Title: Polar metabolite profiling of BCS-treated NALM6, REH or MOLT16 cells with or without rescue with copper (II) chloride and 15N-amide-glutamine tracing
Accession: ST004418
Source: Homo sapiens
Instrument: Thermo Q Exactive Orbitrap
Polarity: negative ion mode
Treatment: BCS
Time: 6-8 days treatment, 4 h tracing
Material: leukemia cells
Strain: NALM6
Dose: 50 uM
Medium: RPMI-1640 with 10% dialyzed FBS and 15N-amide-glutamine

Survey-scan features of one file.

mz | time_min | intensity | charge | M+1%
127.003 | 9.32 | 5.9e5 | - | -
341.110 | 9.32 | 3.1e5 | - | -
124.000 | 9.35 | 1.3e6 | - | -
375.003 | 9.35 | 1.1e6 | - | -
454.158 | 9.35 | 4.2e5 | - | -
365.036 | 9.35 | 3.9e5 | - | -
337.041 | 9.35 | 3.4e5 | - | -
261.073 | 9.37 | 1.9e6 | 1 | 19
128.009 | 9.37 | 9.8e5 | - | -
229.977 | 9.37 | 8.0e5 | - | -
535.075 | 9.37 | 4.1e5 | - | -
682.129 | 9.37 | 4.0e5 | - | -
375.015 | 9.37 | 2.2e5 | - | -
608.942 | 9.37 | 1.9e5 | - | -
257.982 | 9.39 | 1.9e6 | - | -
259.985 | 9.39 | 4.2e5 | - | -
572.001 | 9.39 | 3.4e5 | - | -
572.995 | 9.39 | 1.2e5 | - | -
155.000 | 9.40 | 9.1e5 | - | -
85.030 | 9.52 | 1.6e6 | - | -
75.009 | 9.52 | 1.0e6 | - | -
211.003 | 9.52 | 1.0e6 | - | -
131.048 | 9.52 | 9.4e5 | - | -
128.009 | 9.52 | 8.5e5 | - | -
88.004 | 9.52 | 8.0e5 | - | -
303.466 | 9.52 | 3.4e5 | - | -
292.068 | 9.52 | 3.0e5 | - | -
350.976 | 9.52 | 2.9e5 | - | -
305.052 | 9.54 | 2.2e6 | 1 | 10
253.003 | 9.54 | 2.0e6 | - | -
155.000 | 9.54 | 1.7e6 | - | -
391.033 | 9.54 | 1.3e6 | - | -
229.977 | 9.54 | 1.3e6 | - | -
321.047 | 9.54 | 1.2e6 | 1 | 10
80.965 | 9.54 | 1.2e6 | - | -
234.992 | 9.54 | 1.2e6 | - | -
89.025 | 9.54 | 1.1e6 | - | -
117.021 | 9.54 | 1.0e6 | - | -
607.939 | 9.54 | 1.0e6 | 1 | 25
247.046 | 9.54 | 9.4e5 | 1 | 3
278.998 | 9.54 | 8.9e5 | - | -
392.064 | 9.54 | 8.7e5 | - | -
349.042 | 9.54 | 8.5e5 | 1 | 27
437.020 | 9.54 | 8.1e5 | 1 | 28
489.070 | 9.54 | 7.9e5 | - | -
461.075 | 9.54 | 7.9e5 | - | -
347.043 | 9.54 | 6.7e5 | 1 | 24
392.052 | 9.54 | 6.4e5 | - | -
393.014 | 9.54 | 6.4e5 | - | -
361.022 | 9.54 | 6.1e5 | - | -
317.032 | 9.54 | 5.8e5 | - | -
390.049 | 9.54 | 5.3e5 | - | -
334.076 | 9.54 | 4.9e5 | - | -
245.031 | 9.54 | 4.2e5 | - | -
409.099 | 9.54 | 4.0e5 | - | -
349.059 | 9.54 | 3.8e5 | - | -
222.044 | 9.54 | 3.5e5 | - | -
335.043 | 9.54 | 3.3e5 | - | -
287.041 | 9.54 | 3.3e5 | - | -
465.069 | 9.54 | 3.2e5 | - | -
381.982 | 9.54 | 3.1e5 | - | -
333.068 | 9.54 | 3.0e5 | - | -
319.048 | 9.54 | 2.9e5 | - | -
391.088 | 9.54 | 2.9e5 | - | -
402.048 | 9.54 | 2.9e5 | - | -
409.008 | 9.54 | 2.8e5 | - | -
419.010 | 9.54 | 2.8e5 | - | -
447.060 | 9.54 | 2.8e5 | - | -
507.080 | 9.54 | 2.7e5 | - | -
505.066 | 9.54 | 2.6e5 | - | -
373.028 | 9.54 | 2.4e5 | - | -
373.057 | 9.54 | 2.4e5 | - | -
335.063 | 9.54 | 2.3e5 | - | -
477.069 | 9.54 | 2.2e5 | - | -
535.028 | 9.54 | 2.1e5 | - | -
291.072 | 9.54 | 2.0e5 | 1 | 7
277.943 | 9.54 | 1.9e5 | - | -
293.051 | 9.54 | 1.8e5 | - | -
235.047 | 9.54 | 1.8e5 | - | -
382.965 | 9.54 | 1.8e5 | - | -
355.052 | 9.54 | 1.7e5 | - | -
327.034 | 9.54 | 1.7e5 | - | -
563.948 | 9.54 | 1.7e5 | - | -
238.979 | 9.54 | 1.7e5 | - | -
379.088 | 9.54 | 1.6e5 | - | -
275.041 | 9.54 | 1.6e5 | - | -
259.046 | 9.54 | 1.6e5 | - | -
534.957 | 9.54 | 1.6e5 | - | -
436.082 | 9.54 | 1.6e5 | - | -
372.039 | 9.54 | 1.5e5 | - | -
453.015 | 9.54 | 1.5e5 | - | -
360.028 | 9.54 | 1.5e5 | - | -
295.885 | 9.54 | 1.5e5 | - | -
340.060 | 9.54 | 1.4e5 | - | -
409.062 | 9.54 | 1.4e5 | - | -
436.024 | 9.54 | 1.4e5 | - | -
387.036 | 9.54 | 1.4e5 | - | -
453.090 | 9.54 | 1.3e5 | - | -
543.062 | 9.54 | 1.3e5 | - | -
423.078 | 9.54 | 1.2e5 | - | -
389.052 | 9.54 | 1.2e5 | - | -
265.020 | 9.57 | 1.3e5 | - | -
229.987 | 9.62 | 1.5e6 | - | -
364.991 | 9.62 | 1.4e6 | 1 | 14
152.061 | 9.62 | 1.2e6 | - | -
570.997 | 9.62 | 8.2e5 | - | -
276.987 | 9.62 | 6.9e5 | - | -
534.124 | 9.62 | 6.9e5 | 1 | 20
260.993 | 9.62 | 5.4e5 | - | -
344.060 | 9.62 | 3.9e5 | - | -
390.081 | 9.62 | 3.2e5 | - | -
350.975 | 9.62 | 3.1e5 | - | -
226.019 | 9.62 | 2.5e5 | - | -
242.177 | 9.62 | 2.0e5 | - | -
427.940 | 9.62 | 1.3e5 | - | -
395.175 | 9.62 | 1.2e5 | - | -
82.030 | 9.64 | 1.4e5 | - | -
122.026 | 9.67 | 1.8e5 | - | -
329.112 | 9.67 | 1.4e5 | - | -
115.042 | 9.69 | 1.9e5 | - | -
72.993 | 9.69 | 1.8e5 | - | -
96.970 | 9.72 | 2.2e6 | - | -
105.020 | 9.72 | 2.1e6 | - | -
119.036 | 9.72 | 1.6e6 | - | -
163.026 | 9.72 | 1.6e6 | - | -
102.057 | 9.72 | 1.4e6 | - | -
85.030 | 9.72 | 1.3e6 | - | -
396.998 | 9.72 | 1.3e6 | 1 | 17
406.009 | 9.72 | 1.2e6 | - | -
229.977 | 9.72 | 1.2e6 | 1 | 4
89.025 | 9.72 | 1.1e6 | - | -
244.059 | 9.72 | 1.0e6 | - | -
161.010 | 9.72 | 9.8e5 | - | -
350.975 | 9.72 | 9.3e5 | 1 | 16
349.042 | 9.72 | 9.1e5 | - | -
130.024 | 9.72 | 8.8e5 | 1 | 9
83.014 | 9.72 | 8.5e5 | - | -
117.021 | 9.72 | 8.3e5 | - | -
88.988 | 9.72 | 8.2e5 | - | -
352.061 | 9.72 | 8.2e5 | - | -
100.041 | 9.72 | 7.0e5 | - | -
339.057 | 9.72 | 6.8e5 | - | -
106.997 | 9.72 | 6.4e5 | - | -
76.970 | 9.72 | 6.3e5 | - | -
570.998 | 9.72 | 6.2e5 | - | -
193.025 | 9.72 | 5.1e5 | - | -
103.004 | 9.72 | 4.9e5 | - | -
229.987 | 9.72 | 4.8e5 | - | -
207.015 | 9.72 | 4.8e5 | - | -
337.042 | 9.72 | 4.3e5 | 1 | 17
95.980 | 9.72 | 4.0e5 | - | -
98.025 | 9.72 | 3.3e5 | - | -
110.993 | 9.72 | 2.9e5 | - | -
265.020 | 9.72 | 2.7e5 | - | -
131.036 | 9.72 | 2.3e5 | - | -
394.064 | 9.72 | 2.3e5 | - | -
387.067 | 9.72 | 2.2e5 | - | -
118.016 | 9.72 | 2.2e5 | - | -
88.012 | 9.72 | 2.2e5 | - | -
108.044 | 9.72 | 2.1e5 | - | -
73.030 | 9.72 | 1.8e5 | - | -
189.005 | 9.72 | 1.7e5 | - | -
355.052 | 9.72 | 1.6e5 | - | -
401.058 | 9.72 | 1.5e5 | - | -
84.009 | 9.72 | 1.4e5 | - | -
306.008 | 9.72 | 1.3e5 | - | -
175.019 | 9.74 | 2.0e6 | - | -
214.049 | 9.74 | 1.7e6 | - | -
283.264 | 9.74 | 1.7e6 | 1 | 19
309.019 | 9.74 | 1.6e6 | 1 | 14
182.060 | 9.74 | 1.5e6 | - | -
323.062 | 9.74 | 1.3e6 | 1 | 13
80.965 | 9.74 | 1.1e6 | - | -
358.047 | 9.74 | 1.0e6 | - | -
212.076 | 9.74 | 9.9e5 | - | -
75.009 | 9.74 | 8.4e5 | - | -
573.031 | 9.74 | 7.9e5 | 1 | 27
154.016 | 9.74 | 7.3e5 | - | -
136.042 | 9.74 | 6.6e5 | - | -
130.016 | 9.74 | 5.1e5 | - | -
175.038 | 9.74 | 4.8e5 | - | -
168.029 | 9.74 | 4.8e5 | - | -
392.052 | 9.74 | 4.7e5 | - | -
121.031 | 9.74 | 4.4e5 | - | -
124.009 | 9.74 | 4.0e5 | - | -
175.040 | 9.74 | 4.0e5 | - | -
226.019 | 9.74 | 3.9e5 | - | -
110.026 | 9.74 | 3.7e5 | - | -
146.042 | 9.74 | 3.7e5 | - | -
206.031 | 9.74 | 3.5e5 | - | -
157.015 | 9.74 | 3.5e5 | - | -
408.059 | 9.74 | 3.5e5 | - | -
139.024 | 9.74 | 3.4e5 | - | -
165.021 | 9.74 | 3.3e5 | - | -
168.014 | 9.74 | 3.2e5 | - | -
227.202 | 9.74 | 3.2e5 | - | -
396.970 | 9.74 | 3.1e5 | - | -
156.014 | 9.74 | 3.0e5 | - | -
152.037 | 9.74 | 2.9e5 | - | -
131.000 | 9.74 | 2.8e5 | - | -
